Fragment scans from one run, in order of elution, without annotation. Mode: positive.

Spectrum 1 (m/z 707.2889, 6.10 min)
m/z	Relative intensity
175.136	6
220.980	8
225.069	6
265.243	6
281.056	6
286.996	6
305.008	6
337.103	9
342.009	7
355.072	10
356.076	9
359.029	6
365.136	100
365.891	5
366.136	26
372.093	6
373.087	5
373.163	9
375.101	9
688.705	8
689.771	6
705.004	6

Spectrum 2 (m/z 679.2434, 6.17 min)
m/z	Relative intensity
190.901	2
205.048	1
314.315	1
337.105	38
338.107	9
349.790	3
356.856	1
363.220	2
365.073	1
365.134	100
366.112	2
366.140	13
367.144	3
389.251	2
421.070	1
550.535	2
613.804	1
629.991	1
652.991	1
654.869	1
654.997	2
672.182	1

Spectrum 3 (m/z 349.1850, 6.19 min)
m/z	Relative intensity
173.131	5
192.087	6
198.066	5
199.147	6
202.123	6
209.875	8
217.040	6
262.983	7
275.161	7
295.681	6
297.918	6
303.887	8
318.895	5
347.203	12
349.183	100

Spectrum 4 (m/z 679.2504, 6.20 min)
m/z	Relative intensity
162.063	2
190.039	2
196.138	3
247.268	2
332.181	2
337.061	2
337.104	54
338.104	14
339.112	2
353.045	2
365.136	100
365.195	3
366.137	15
367.139	6
378.137	2
383.115	2
383.174	2
496.506	3
616.042	2
664.455	4
677.469	2
677.531	2

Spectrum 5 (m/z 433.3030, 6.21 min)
m/z	Relative intensity
153.084	10
170.940	9
178.996	8
180.975	8
196.992	10
197.008	19
210.988	11
212.984	14
213.009	49
214.987	19
215.988	10
228.993	10
230.007	10
232.759	9
247.012	19
267.091	21
268.086	10
281.114	9
283.092	14
400.771	9
431.257	9
433.298	100

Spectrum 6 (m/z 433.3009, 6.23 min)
m/z	Relative intensity
75.036	6
167.069	7
178.966	7
179.002	7
190.006	7
194.993	7
197.011	9
198.011	6
198.989	15
210.988	7
213.009	11
214.986	9
229.004	31
231.002	7
249.019	8
267.099	10
268.086	9
321.825	6
346.109	8
349.213	7
430.394	9
433.300	100

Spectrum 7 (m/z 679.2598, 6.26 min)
m/z	Relative intensity
108.077	2
139.003	1
175.136	2
243.097	1
245.161	2
284.807	1
293.173	2
313.330	1
337.107	49
338.106	10
339.108	2
340.117	1
365.090	2
365.137	100
366.139	17
389.278	1
396.372	1
442.184	1
442.978	1
461.275	1
653.450	2
664.452	2

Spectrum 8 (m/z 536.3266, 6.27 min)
m/z	Relative intensity
199.068	9
281.294	29
282.279	100
299.307	73
300.307	39
309.105	11
363.787	10
365.166	26
367.173	11
381.800	14
421.226	32
426.805	16
453.796	10
477.289	24
487.810	10
489.808	48
490.801	8
491.807	10
507.820	16
533.453	14
534.398	12
534.513	8

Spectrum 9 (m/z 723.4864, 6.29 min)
m/z	Relative intensity
167.116	4
251.055	5
383.145	8
410.235	5
439.196	13
495.268	20
496.270	15
551.328	29
552.334	18
607.384	39
608.400	22
632.037	4
663.386	5
663.449	100
664.405	4
664.457	50
664.513	5
665.459	25
680.076	4
685.435	19
686.457	8
694.037	4

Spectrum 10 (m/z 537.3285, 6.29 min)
m/z	Relative intensity
281.292	30
282.280	100
283.283	15
293.167	7
299.303	60
300.308	8
307.809	11
309.107	13
336.803	12
343.818	9
365.169	27
381.802	18
382.028	7
421.226	25
426.803	11
429.393	8
453.786	9
471.780	12
477.293	17
489.803	59
508.816	7
535.453	7

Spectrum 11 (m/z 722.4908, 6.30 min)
m/z	Relative intensity
239.136	2
282.884	2
286.251	2
327.080	4
383.146	5
439.204	6
440.197	3
495.269	15
496.274	7
551.333	27
552.328	7
607.388	30
607.445	2
608.395	14
609.407	9
663.454	100
664.360	2
664.458	42
665.466	8
666.465	2
685.435	10
686.438	3

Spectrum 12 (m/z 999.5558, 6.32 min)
m/z	Relative intensity
295.102	2
334.149	1
337.019	2
337.104	100
337.200	1
338.108	20
371.104	4
415.015	1
446.121	2
447.121	2
558.014	1
577.343	1
595.085	1
637.903	1
653.172	2
685.444	14
686.438	6
687.403	2
687.440	2
743.811	2
917.715	1
932.172	2

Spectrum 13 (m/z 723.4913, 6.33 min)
m/z	Relative intensity
327.076	5
383.141	5
384.145	1
439.205	13
440.211	3
495.268	20
496.269	7
497.273	2
551.330	31
551.398	1
552.329	10
553.341	1
607.392	52
607.470	1
608.394	24
609.393	6
663.454	100
664.457	50
665.460	13
685.438	22
686.438	10
687.453	2

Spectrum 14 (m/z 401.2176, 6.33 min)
m/z	Relative intensity
115.961	31
117.960	11
149.972	9
200.079	8
243.941	10
291.262	10
311.899	8
337.993	21
345.247	10
346.997	9
347.995	18
352.679	100
353.182	28
353.678	22
368.005	21
379.012	10
382.697	10
383.242	8
386.997	10
399.196	10
399.223	9
399.312	47

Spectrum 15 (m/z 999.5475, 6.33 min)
m/z	Relative intensity
97.079	2
98.063	1
117.092	2
285.007	2
302.713	2
335.222	2
336.119	1
337.104	100
338.110	22
339.110	4
341.257	3
365.132	2
372.051	1
373.078	2
685.437	29
686.438	9
686.517	2
687.834	2
688.436	2
921.275	2
996.730	2
999.562	2

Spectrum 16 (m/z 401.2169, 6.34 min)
m/z	Relative intensity
115.962	12
117.960	10
133.972	19
149.993	11
163.073	10
191.136	13
269.986	10
278.076	10
325.989	19
337.989	13
338.986	9
346.965	9
347.993	17
352.679	100
352.924	9
353.179	70
353.670	30
354.175	36
354.685	25
355.188	10
377.998	11
399.304	35

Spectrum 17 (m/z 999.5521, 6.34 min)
m/z	Relative intensity
299.068	1
333.200	1
333.302	1
335.144	1
337.105	100
337.182	1
337.290	1
337.841	1
338.108	20
339.129	1
341.262	1
371.092	1
557.529	1
685.439	14
686.438	7
687.445	2
690.443	1
726.457	1
839.313	1
951.053	1

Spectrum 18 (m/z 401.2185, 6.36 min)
m/z	Relative intensity
115.957	8
163.076	7
271.143	7
278.076	11
279.150	7
316.979	6
326.678	6
337.988	9
344.662	11
352.678	100
353.181	41
353.674	24
354.171	11
356.996	7
358.005	12
368.014	10
377.002	7
389.705	13
390.212	6
397.717	6
399.248	6
399.317	13

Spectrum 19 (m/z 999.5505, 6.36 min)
m/z	Relative intensity
225.046	1
239.102	1
299.060	3
336.817	1
337.007	1
337.105	100
337.167	1
338.070	2
338.106	14
339.111	3
340.111	1
343.022	1
355.071	1
355.286	1
371.101	1
430.108	1
445.113	1
663.449	1
685.435	12
686.436	8
687.434	2
703.448	1

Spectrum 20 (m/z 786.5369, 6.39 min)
m/z	Relative intensity
123.056	8
123.089	8
124.084	100
125.081	33
289.283	5
307.114	5
383.135	5
439.200	9
495.263	16
509.460	8
533.756	5
551.327	20
552.328	5
552.374	5
607.333	5
607.389	39
608.404	10
663.451	35
664.452	24
665.468	14
783.416	4
784.614	5

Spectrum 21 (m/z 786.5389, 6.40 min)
m/z	Relative intensity
123.085	17
124.084	100
125.083	15
337.105	21
439.203	9
445.237	7
488.502	7
489.209	6
495.245	8
501.065	6
517.003	7
526.035	6
551.328	20
552.337	19
607.389	29
608.393	13
647.770	7
663.455	60
664.470	26
665.465	12
666.185	7
784.193	7

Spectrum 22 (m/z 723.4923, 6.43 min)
m/z	Relative intensity
383.143	3
384.148	1
439.204	6
440.208	3
495.269	21
496.268	7
551.329	25
552.334	6
553.337	2
607.390	44
608.394	16
609.404	3
663.454	100
664.458	43
665.394	1
665.459	9
666.467	2
685.436	18
685.514	1
686.440	7

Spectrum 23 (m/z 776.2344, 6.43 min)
m/z	Relative intensity
167.050	15
223.064	24
224.064	13
225.043	16
285.008	22
297.085	32
298.079	10
299.058	39
300.067	21
301.063	11
355.070	100
356.066	23
357.072	14
359.027	37
371.101	64
372.101	34
373.097	22
429.089	49
445.124	28
446.126	17
503.109	26
663.449	17

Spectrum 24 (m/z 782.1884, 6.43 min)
m/z	Relative intensity
124.084	38
149.044	23
228.990	13
281.049	13
297.089	15
300.054	12
301.066	17
355.069	17
357.066	23
358.068	12
359.025	19
371.095	15
372.100	19
373.101	47
431.098	14
446.131	19
447.111	12
449.259	13
551.327	28
663.457	33
664.454	17
782.193	100

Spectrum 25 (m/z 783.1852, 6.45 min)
m/z	Relative intensity
123.093	13
124.084	24
125.055	9
125.085	19
223.070	9
226.041	10
293.212	11
337.105	16
356.068	8
362.022	18
371.097	10
422.793	10
445.119	12
496.262	12
505.110	11
551.337	9
607.389	36
617.086	11
663.461	26
664.462	12
781.182	100
783.185	36

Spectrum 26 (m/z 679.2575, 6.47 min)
m/z	Relative intensity
81.025	2
249.112	3
318.950	1
328.333	2
337.108	43
338.109	10
365.136	100
366.140	21
399.229	2
439.202	2
495.272	4
551.320	4
552.335	1
578.664	2
588.649	3
594.870	2
599.982	2
607.403	2
638.133	2
658.236	2
663.456	6
664.451	4

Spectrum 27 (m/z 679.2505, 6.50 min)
m/z	Relative intensity
124.079	2
180.112	2
219.156	2
229.197	2
253.099	2
264.191	2
312.770	2
330.963	2
337.105	55
338.050	2
338.107	10
361.276	2
365.066	2
365.135	100
365.189	3
365.233	2
366.139	27
367.148	3
439.196	2
620.032	2
663.463	3
664.459	2

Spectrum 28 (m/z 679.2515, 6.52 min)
m/z	Relative intensity
256.855	2
272.864	1
273.066	2
287.084	2
306.887	2
337.103	30
337.954	1
338.108	8
365.137	100
366.137	21
367.145	6
436.656	2
440.655	1
495.277	2
552.360	2
608.387	1
663.468	3
664.461	2
665.153	2
665.479	1
677.482	2
679.254	2

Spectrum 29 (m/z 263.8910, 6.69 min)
m/z	Relative intensity
98.056	5
118.964	10
170.968	9
222.865	6
224.080	8
225.042	8
235.900	15
242.868	6
251.912	6
258.887	16
262.135	100
262.213	8

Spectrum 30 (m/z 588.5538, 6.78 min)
m/z	Relative intensity
117.960	12
133.024	13
252.132	12
287.956	11
290.001	15
291.119	11
299.100	16
337.096	17
337.122	12
421.237	12
496.014	17
526.017	10
558.014	66
559.026	18
560.039	11
567.226	10
573.429	10
576.417	11
577.399	12
586.043	100
586.116	10
588.551	56

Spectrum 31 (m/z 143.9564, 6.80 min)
m/z	Relative intensity
92.941	5
114.953	5
117.975	5
121.963	100
131.960	17
132.963	14
133.948	6
133.973	13
140.855	3

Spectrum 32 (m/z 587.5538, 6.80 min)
m/z	Relative intensity
159.990	7
173.074	10
178.977	7
199.074	8
225.076	7
258.884	7
277.139	7
294.951	6
296.996	8
332.943	8
365.138	8
455.982	11
487.006	7
524.917	7
526.108	7
540.943	6
558.025	30
561.428	8
570.253	7
585.437	6
586.046	64
587.550	100

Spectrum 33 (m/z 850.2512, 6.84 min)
m/z	Relative intensity
223.063	23
281.052	13
287.000	10
297.083	24
299.060	33
300.060	9
355.067	80
356.071	20
357.063	28
359.032	14
371.103	100
372.102	41
373.099	19
374.097	9
429.090	18
430.086	13
431.087	14
445.123	49
446.127	21
447.117	19
504.104	9
815.215	12

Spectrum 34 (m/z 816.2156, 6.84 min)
m/z	Relative intensity
149.039	8
239.093	19
281.050	12
299.063	45
300.061	8
344.971	8
355.070	100
356.069	19
357.070	21
359.027	11
360.029	7
374.081	7
375.091	7
415.035	19
416.035	7
417.040	9
418.991	7
429.079	8
430.093	9
503.104	12
505.102	7
577.137	9

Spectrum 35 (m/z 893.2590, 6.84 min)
m/z	Relative intensity
167.055	16
223.065	29
224.058	21
225.044	21
239.089	25
298.081	15
299.056	51
344.976	18
355.073	100
356.067	26
357.065	45
359.027	39
371.103	79
372.100	22
373.098	27
415.038	19
429.087	29
430.088	15
445.119	51
447.121	19
503.106	44
829.740	13

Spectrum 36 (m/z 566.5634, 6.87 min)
m/z	Relative intensity
185.014	2
237.111	2
281.296	46
282.279	100
283.285	29
284.288	2
299.307	60
300.310	17
309.325	33
310.312	100
311.316	19
312.316	3
327.337	70
327.377	3
328.315	3
328.348	5
547.560	7
563.557	4
564.395	3
564.496	2
564.572	2
564.649	3

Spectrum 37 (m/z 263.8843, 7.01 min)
m/z	Relative intensity
148.964	6
189.000	6
208.911	6
210.134	8
212.878	7
213.877	8
217.890	12
222.861	6
232.871	7
233.863	6
233.909	13
234.892	6
235.895	6
252.904	10
254.864	11
254.899	14
256.908	8
257.900	11
258.879	12
262.133	100

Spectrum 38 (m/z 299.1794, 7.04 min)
m/z	Relative intensity
87.039	5
105.031	4
177.113	11
179.184	7
185.877	4
199.870	5
204.967	4
210.121	7
236.954	10
239.123	5
239.149	5
240.179	4
253.018	5
253.119	6
253.175	7
275.074	4
282.287	7
283.170	5
297.224	5
297.243	8
299.181	100

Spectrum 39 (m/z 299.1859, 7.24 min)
m/z	Relative intensity
89.061	11
187.024	11
187.145	9
217.041	7
230.063	7
241.189	6
242.000	6
251.899	7
252.009	5
253.178	10
257.136	8
258.090	9
275.013	7
281.144	5
283.176	17
299.183	100

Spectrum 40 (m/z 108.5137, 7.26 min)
m/z	Relative intensity
75.940	53
92.934	68
106.013	100

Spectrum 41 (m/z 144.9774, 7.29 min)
m/z	Relative intensity
76.928	4
88.074	3
102.957	3
103.936	3
114.951	4
115.952	4
116.944	3
116.969	3
117.959	4
117.978	3
121.963	100
123.963	15
131.958	15
134.965	4
135.987	3
144.980	20

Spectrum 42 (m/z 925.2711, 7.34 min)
m/z	Relative intensity
222.085	19
223.063	13
224.066	18
225.044	40
281.049	12
285.009	14
295.106	14
297.083	12
299.064	55
301.050	18
341.016	12
355.072	100
357.061	19
359.019	30
371.101	42
372.095	20
429.094	12
430.089	13
445.118	25
446.113	15
519.143	13
922.008	32

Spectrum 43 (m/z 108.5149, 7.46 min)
m/z	Relative intensity
96.004	31
97.007	45
100.509	70
106.561	31
108.515	100

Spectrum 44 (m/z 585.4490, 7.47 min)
m/z	Relative intensity
119.952	4
178.905	4
185.065	6
227.027	4
262.084	4
269.864	4
282.019	4
309.962	5
310.000	4
335.877	5
337.113	5
371.049	6
414.942	5
496.755	4
500.950	6
519.711	5
519.765	5
527.231	4
555.074	5
557.713	4
582.567	5
585.449	100

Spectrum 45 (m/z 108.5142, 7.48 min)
m/z	Relative intensity
96.006	75
97.005	100
106.012	69
107.011	59

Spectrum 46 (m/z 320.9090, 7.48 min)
m/z	Relative intensity
150.966	8
191.887	8
211.883	11
219.873	9
238.873	8
239.890	12
240.888	11
253.875	8
257.895	9
259.879	11
263.274	10
269.891	10
276.856	12
279.897	16
297.896	100
298.893	18
315.908	17
317.189	11
319.141	9
319.194	10
319.301	21
320.908	16

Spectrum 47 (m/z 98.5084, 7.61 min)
m/z	Relative intensity
81.936	4
86.004	11
87.000	100
87.996	5
90.942	5
96.005	53
97.005	20

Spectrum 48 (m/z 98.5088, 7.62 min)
m/z	Relative intensity
77.995	9
86.001	18
87.001	83
88.947	7
89.959	6
90.944	17
95.008	17
96.005	100
97.006	14

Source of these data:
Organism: Homo sapiens
Mass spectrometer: maXis
This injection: run type: standard
Project: DrugMetabolism
Tags: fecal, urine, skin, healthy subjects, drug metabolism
